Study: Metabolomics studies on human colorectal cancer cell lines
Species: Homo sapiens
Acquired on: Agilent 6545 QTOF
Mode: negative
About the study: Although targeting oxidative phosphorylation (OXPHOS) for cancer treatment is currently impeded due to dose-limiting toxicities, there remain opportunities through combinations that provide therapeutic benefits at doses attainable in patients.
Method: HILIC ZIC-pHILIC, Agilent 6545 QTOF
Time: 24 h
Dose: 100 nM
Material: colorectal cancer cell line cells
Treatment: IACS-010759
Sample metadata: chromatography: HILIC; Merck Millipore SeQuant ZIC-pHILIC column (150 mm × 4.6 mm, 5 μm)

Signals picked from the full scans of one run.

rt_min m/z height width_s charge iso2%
5.04 188.093 3.2e3 26 - -
5.04 325.203 2.2e3 14 - -
5.08 716.552 3.2e3 5 - -
5.09 394.998 3.1e3 7 - -
5.15 418.099 3.6e3 5 - -
5.16 112.028 2.6e3 66 - -
5.17 253.018 2.1e3 8 - -
5.18 742.569 2.5e3 11 - -
5.19 188.052 2.5e3 51 - -
5.19 122.982 2.3e3 67 - -
5.21 268.010 2.2e3 41 - -
5.25 166.070 2.6e3 95 - -
5.26 120.053 5.7e3 5 - -
5.26 236.094 4.0e3 10 - -
5.26 544.991 2.5e3 5 - -
5.27 188.035 4.1e3 75 - -
5.28 373.104 2.1e3 52 - -
5.28 295.002 2.1e3 24 - -
5.29 394.997 3.2e3 13 - -
5.30 247.453 3.6e3 10 - -
5.32 139.015 2.2e3 57 - -
5.33 166.054 4.7e3 97 - -
5.33 418.098 4.6e3 3 - -
5.34 237.143 4.7e3 18 - -
5.35 603.985 2.6e3 6 - -
5.39 444.997 2.8e3 7 - -
5.42 560.899 5.2e3 16 - -
5.42 494.993 3.1e3 6 - -
5.43 311.188 3.5e3 21 - -
5.43 204.913 2.1e3 34 - -
5.45 326.050 2.2e3 26 - -
5.46 297.166 2.4e3 10 - -
5.47 173.045 3.2e3 85 - -
5.48 227.129 4.3e3 14 - -
5.48 416.111 3.7e3 24 - -
5.50 138.941 2.9e3 37 - -
5.51 188.939 3.2e3 53 - -
5.51 297.152 2.4e3 14 - -
5.52 188.093 2.4e3 43 - -
5.53 190.071 5.6e3 42 - -
5.53 247.450 3.6e3 3 - -
5.53 186.113 2.5e3 53 - -
5.54 122.967 4.6e3 74 - -
5.55 190.053 9.9e3 47 - -
5.55 494.995 3.5e3 7 - -
5.55 821.606 2.2e3 7 - -
5.56 544.992 2.9e3 9 - -
5.56 202.125 2.1e3 13 - -
5.62 281.003 3.1e3 57 - -
5.62 245.918 2.6e3 60 - -
5.64 189.034 2.4e3 11 - -
5.65 172.958 3.5e3 45 - -
5.65 436.110 2.5e3 7 - -
5.65 98.956 2.3e3 9 - -
5.66 418.099 4.5e3 14 - -
5.66 250.977 2.9e3 32 - -
5.69 352.098 3.9e3 24 - -
5.69 95.981 2.5e3 49 - -
5.70 444.995 3.2e3 5 - -
5.71 560.900 4.6e3 5 - -
5.72 196.044 6.6e3 9 - -
5.72 257.083 4.6e3 58 - -
5.72 325.205 3.7e3 40 - -
5.72 253.017 3.6e3 55 - -
5.72 171.066 3.0e3 38 - -
5.72 339.221 2.3e3 18 - -
5.72 258.941 2.2e3 22 - -
5.74 257.102 2.6e3 8 - -
5.74 320.895 2.2e3 52 - -
5.79 257.103 2.7e3 11 - -
5.79 191.018 2.2e3 42 - -
5.80 247.454 4.4e3 5 - -
5.80 108.996 2.9e3 9 - -
5.82 342.025 5.3e3 103 - -
5.82 846.618 2.3e3 3 - -
5.83 354.051 3.7e3 43 - -
5.84 164.035 3.8e3 68 - -
5.87 436.087 5.8e3 102 - -
5.88 391.093 2.3e3 46 - -
5.89 594.989 2.5e3 18 - -
5.90 76.981 2.8e3 84 - -
5.90 471.966 2.6e3 21 - -
5.92 108.999 2.4e3 11 - -
5.94 342.046 3.0e3 9 - -
5.94 354.074 2.6e3 45 - -
5.94 60.010 2.1e3 8 - -
5.95 792.570 2.9e3 5 - -
5.97 252.034 1.0e4 72 - -
5.98 444.996 3.7e3 15 - -
6.03 208.025 2.3e3 20 - -
6.04 418.098 4.8e3 5 - -
6.06 603.988 3.0e3 7 - -
6.07 471.966 3.1e3 11 - -
6.08 253.016 2.9e3 17 - -
6.08 342.047 2.9e3 30 - -
6.08 818.586 2.3e3 5 - -
6.10 433.067 2.6e3 171 - -
6.12 381.000 2.2e3 17 - -
6.13 352.098 6.2e3 16 - -
6.13 245.918 2.1e3 29 - -
6.14 416.111 4.9e3 16 - -
6.14 436.110 2.9e3 3 - -
6.14 98.956 2.4e3 64 - -
6.15 344.041 3.7e3 61 - -
6.15 265.148 2.2e3 20 - -
6.16 247.458 4.4e3 7 - -
6.16 344.063 2.4e3 30 - -
6.16 326.050 2.2e3 39 - -
6.18 326.033 3.4e3 5 - -
6.19 544.991 3.8e3 5 - -
6.22 436.110 3.2e3 5 - -
6.23 444.996 3.9e3 8 - -
6.23 297.172 2.8e3 11 - -
6.25 120.053 6.0e3 49 - -
6.25 434.122 3.1e3 8 - -
6.27 416.111 5.2e3 3 - -
6.27 391.094 2.6e3 38 - -
6.32 329.114 2.6e3 185 - -
6.33 352.098 6.0e3 5 - -
6.34 444.996 3.9e3 8 - -
6.36 603.986 2.8e3 17 - -
6.37 253.018 2.5e3 14 - -
6.40 344.062 2.3e3 11 - -
6.40 716.551 2.1e3 13 - -
6.46 255.087 2.3e3 64 - -
6.48 258.941 2.4e3 45 - -
6.48 644.988 2.4e3 9 - -
6.48 189.048 2.1e3 6 - -
6.49 108.997 3.4e3 43 - -
6.50 235.025 2.5e3 29 - -
6.53 471.966 4.0e3 11 - -
6.54 373.104 2.8e3 72 - -
6.58 717.525 2.5e3 73 - -
6.59 352.098 7.5e3 4 - -
6.61 835.533 2.5e3 68 - -
6.62 189.031 3.5e3 87 - -
6.62 347.103 2.3e3 85 - -
6.63 742.568 2.1e3 5 - -
6.65 391.093 2.3e3 22 - -
6.66 281.002 3.8e3 57 - -
6.66 498.978 3.0e3 3 - -
6.68 394.997 4.4e3 10 - -
6.68 444.997 3.9e3 5 - -
6.69 283.283 5.9e3 64 - -
6.69 132.938 2.2e3 22 - -
6.71 494.994 4.6e3 11 - -
6.71 284.267 3.0e3 51 - -
6.72 199.006 2.9e3 44 - -
6.74 132.923 3.9e3 57 - -
6.74 326.050 2.1e3 20 - -
6.75 135.985 6.5e3 43 - -
6.76 764.549 2.3e3 16 - -
6.77 255.252 5.1e3 60 - -
6.77 251.030 2.8e3 88 - -
6.77 807.591 2.6e3 83 - -
6.77 998.015 2.5e3 65 - -
6.77 312.192 2.2e3 19 - -
6.78 498.979 3.5e3 6 - -
6.78 108.020 3.1e3 48 - -
6.79 394.997 4.9e3 7 - -
6.79 742.570 2.4e3 9 - -
6.80 255.233 1.0e4 70 1 -
6.81 293.196 3.9e3 57 - -
6.81 250.979 3.6e3 58 - -
6.84 240.161 2.4e3 16 - -
6.86 822.577 2.2e3 74 - -
6.88 594.962 6.7e3 116 - -
6.88 544.991 4.2e3 16 - -
6.89 944.940 3.0e3 104 - -
6.89 157.050 2.4e3 19 - -
6.89 139.999 2.1e3 21 - -
6.90 325.204 6.9e3 61 - -
6.90 434.099 6.8e3 85 - -
6.90 245.004 4.7e3 93 - -
6.90 599.156 3.4e3 53 - -
6.90 240.156 2.1e3 11 - -
6.92 194.988 9.2e3 57 - -
6.92 154.087 3.0e3 28 - -
6.93 644.987 2.8e3 9 - -
6.93 988.013 2.1e3 32 - -
6.94 444.995 4.5e3 13 - -
6.95 344.978 9.5e3 553 - -
6.95 352.098 8.1e3 9 - -
6.95 231.004 6.0e3 150 - -
6.95 331.001 3.3e3 65 - -
6.95 357.931 2.3e3 147 - -
6.96 435.104 1.0e4 10 1 -
6.96 391.096 2.6e3 7 - -
6.96 149.994 2.3e3 23 - -
6.97 418.098 5.6e3 12 - -
6.97 380.999 2.4e3 39 - -
6.97 716.551 2.1e3 8 - -
6.98 339.200 8.2e3 66 1 -
6.98 250.976 3.9e3 13 - -
6.98 242.961 3.3e3 26 - -
6.98 262.988 2.5e3 91 - -
6.99 389.077 3.6e3 45 - -
6.99 594.989 3.2e3 8 - -
6.99 604.849 2.4e3 65 - -
6.99 338.906 2.2e3 10 - -
7.01 244.985 9.6e3 78 - -
7.01 180.989 8.7e3 85 - -
7.01 181.006 4.8e3 62 - -
7.02 330.980 6.2e3 101 - -
7.02 195.005 4.5e3 66 - -
7.02 251.029 2.5e3 11 - -
7.02 373.104 2.4e3 11 - -
7.02 1044.932 2.4e3 97 - -
7.04 419.079 2.5e3 114 - -
7.04 388.991 2.4e3 7 - -
7.05 294.982 6.2e3 81 - -
7.05 131.007 3.7e3 57 - -
7.05 111.001 3.5e3 78 - -
7.05 118.016 2.3e3 42 - -
7.06 130.993 7.8e3 50 - -
7.06 394.997 5.5e3 39 - -
7.07 281.003 5.0e3 28 - -
7.07 372.098 3.1e3 84 - -
7.07 96.009 2.7e3 16 - -
7.08 325.205 7.2e3 14 - -
7.08 258.921 7.0e3 20 - -
7.08 297.153 6.2e3 70 - -
7.08 416.111 5.9e3 16 - -
7.08 344.999 4.9e3 537 - -
7.08 339.221 4.3e3 72 - -
7.08 141.924 3.6e3 55 - -
7.08 480.969 2.5e3 84 - -
7.10 494.970 1.0e4 323 - -
7.10 90.010 9.0e3 98 - -
7.10 311.188 8.2e3 57 - -
7.10 312.172 4.1e3 59 - -
7.10 295.003 3.4e3 62 - -
7.10 561.876 2.8e3 18 - -
7.11 498.953 8.9e3 43 - -
7.11 987.012 7.6e3 50 - -
7.11 498.978 4.3e3 14 - -
7.12 165.000 3.8e3 37 - -
7.12 326.187 3.8e3 51 - -
7.12 265.148 3.3e3 50 - -
7.12 137.989 2.1e3 9 - -
7.13 164.984 7.6e3 35 - -
7.13 163.988 4.5e3 22 - -
7.13 380.976 4.5e3 72 - -
7.13 258.941 3.3e3 28 - -
7.13 240.161 2.9e3 18 - -
7.13 197.958 2.8e3 21 - -
7.13 252.032 2.4e3 6 - -
7.13 380.905 2.4e3 57 - -
7.13 164.003 2.4e3 11 - -
7.13 68.996 2.3e3 5 - -
7.14 198.954 9.6e3 16 - -
7.14 94.005 3.7e3 26 - -
7.14 233.039 3.6e3 106 - -
7.14 114.936 3.4e3 14 - -
7.14 302.928 3.4e3 30 - -
7.14 331.001 3.3e3 11 - -
7.14 326.051 2.6e3 17 - -
7.14 257.925 2.6e3 5 - -
7.15 112.986 5.8e3 14 - -
7.15 198.971 4.9e3 16 - -
7.15 112.999 3.6e3 9 - -
7.15 220.936 3.1e3 15 - -
7.15 114.949 2.1e3 7 - -
7.16 196.028 8.0e3 7 - -
7.16 196.045 4.3e3 5 - -
7.16 144.992 3.1e3 26 - -
7.16 478.293 3.1e3 11 - -
7.16 606.849 2.3e3 66 - -
7.18 239.158 6.9e3 65 - -
7.18 375.031 6.8e3 5 - -
7.18 260.129 4.7e3 6 - -
7.18 147.043 3.7e3 5 - -
7.18 452.278 2.8e3 5 - -
7.18 373.105 2.3e3 8 - -
7.19 143.021 1.0e4 3 - -
7.19 280.983 8.9e3 582 - -
7.19 171.065 8.9e3 4 - -
7.19 173.081 8.3e3 5 - -
7.19 115.076 8.0e3 4 - -
7.19 156.005 7.9e3 4 - -
7.19 241.143 7.4e3 4 - -
7.19 127.053 7.2e3 4 - -
7.19 66.010 6.9e3 33 - -
7.19 228.161 6.4e3 4 - -
7.19 83.050 6.3e3 3 - -
7.19 388.992 6.2e3 7 - -
7.19 227.146 6.1e3 3 - -
7.19 242.176 5.3e3 5 - -
7.19 115.090 4.6e3 3 - -
7.19 185.081 4.4e3 3 - -
7.19 115.040 4.2e3 3 - -
7.19 156.020 4.2e3 4 - -
7.19 189.111 4.1e3 4 - -
7.19 397.195 3.7e3 3 - -
7.19 79.958 3.7e3 7 - -
7.19 729.087 3.6e3 3 - -
7.19 83.062 3.5e3 3 - -
7.19 66.020 3.5e3 38 - -
7.19 241.163 3.4e3 4 - -
7.19 199.097 3.3e3 5 - -
7.19 359.171 3.1e3 3 - -
7.19 300.144 2.8e3 5 - -
7.19 372.091 2.8e3 5 - -
7.19 223.108 2.7e3 3 - -
7.19 212.165 2.2e3 3 - -
7.20 200.129 9.9e3 3 - -
7.20 121.042 9.8e3 3 - -
7.20 187.061 9.0e3 5 - -
7.20 156.996 9.0e3 3 - -
7.20 1030.352 8.9e3 5 1 -
7.20 220.065 8.8e3 3 - -
7.20 203.092 8.4e3 3 - -
7.20 289.151 8.0e3 5 - -
7.20 178.066 7.9e3 5 - -
7.20 303.165 7.5e3 4 - -
7.20 257.141 7.4e3 3 - -
7.20 157.050 7.3e3 4 - -
7.20 214.162 7.3e3 3 - -
7.20 243.124 7.1e3 3 - -
7.20 341.181 6.9e3 3 - -
7.20 202.108 6.7e3 3 - -
7.20 143.035 6.7e3 3 - -
7.20 217.107 6.3e3 5 - -
7.20 245.102 6.0e3 3 - -
7.20 201.076 5.6e3 4 - -
7.20 200.145 5.3e3 3 - -
7.20 259.118 5.2e3 4 - -
7.20 99.009 5.2e3 3 - -
7.20 216.124 5.1e3 3 - -
7.20 157.012 5.1e3 3 - -
7.20 1002.320 5.1e3 5 1 -
7.20 243.178 5.0e3 4 - -
7.20 317.161 5.0e3 3 - -
7.20 117.056 4.9e3 3 - -
7.20 203.110 4.8e3 3 - -
7.20 133.087 4.7e3 3 - -
7.20 143.071 4.7e3 3 - -
7.20 203.056 4.7e3 3 - -
7.20 213.077 4.6e3 4 - -
7.20 233.102 4.6e3 4 - -
7.20 152.986 4.5e3 3 - -
7.20 290.990 4.4e3 3 - -
7.20 148.044 4.4e3 3 - -
7.20 101.061 4.3e3 3 - -
7.20 231.087 4.3e3 3 - -
7.20 211.097 4.3e3 4 - -
7.20 158.082 4.2e3 3 - -
7.20 943.529 4.1e3 3 - -
7.20 915.500 4.1e3 3 - -
7.20 261.133 4.0e3 5 - -
7.20 229.070 3.9e3 4 - -
7.20 185.046 3.9e3 3 - -
7.20 199.061 3.9e3 3 - -
7.20 260.150 3.8e3 6 - -
7.20 142.052 3.8e3 3 - -
7.20 87.008 3.7e3 24 - -
7.20 300.119 3.6e3 5 - -
7.20 202.126 3.5e3 3 - -
7.20 246.135 3.4e3 3 - -
7.20 285.134 3.4e3 4 - -
7.20 323.113 3.4e3 4 - -
7.20 291.146 3.3e3 3 - -
7.20 89.025 3.2e3 3 - -
7.20 155.071 3.2e3 5 - -
7.20 141.056 3.2e3 3 - -
7.20 1052.336 3.1e3 5 1 -
7.20 337.128 3.1e3 4 - -
7.20 96.960 3.1e3 4 - -
7.20 345.154 3.0e3 4 - -
7.20 215.055 3.0e3 3 - -
7.20 182.012 2.9e3 4 - -
7.20 356.050 2.9e3 5 - -
7.20 161.082 2.9e3 4 - -
7.20 175.060 2.8e3 3 - -
7.20 159.066 2.8e3 4 - -
7.20 287.148 2.8e3 3 - -
7.20 257.102 2.8e3 4 - -
7.20 113.061 2.8e3 28 - -
7.20 243.087 2.8e3 6 - -
7.20 219.086 2.7e3 3 - -
7.20 271.115 2.6e3 5 - -
7.20 344.149 2.6e3 3 - -
7.20 309.125 2.6e3 3 - -
7.20 269.138 2.5e3 4 - -
7.20 315.143 2.5e3 5 - -
7.20 301.126 2.5e3 5 - -
7.20 347.170 2.5e3 3 - -
7.20 117.069 2.4e3 3 - -
7.20 402.212 2.4e3 3 - -
7.20 242.195 2.4e3 9 - -
7.20 369.153 2.3e3 3 - -
7.20 995.466 2.3e3 4 - -
7.20 87.020 2.1e3 11 - -
7.21 124.991 9.5e3 4 - -
7.21 189.094 7.1e3 3 - -
7.21 229.109 6.6e3 5 - -
7.21 125.004 4.7e3 3 - -
7.21 275.112 4.5e3 3 - -
7.21 309.100 4.3e3 4 - -
7.21 331.139 4.2e3 3 - -
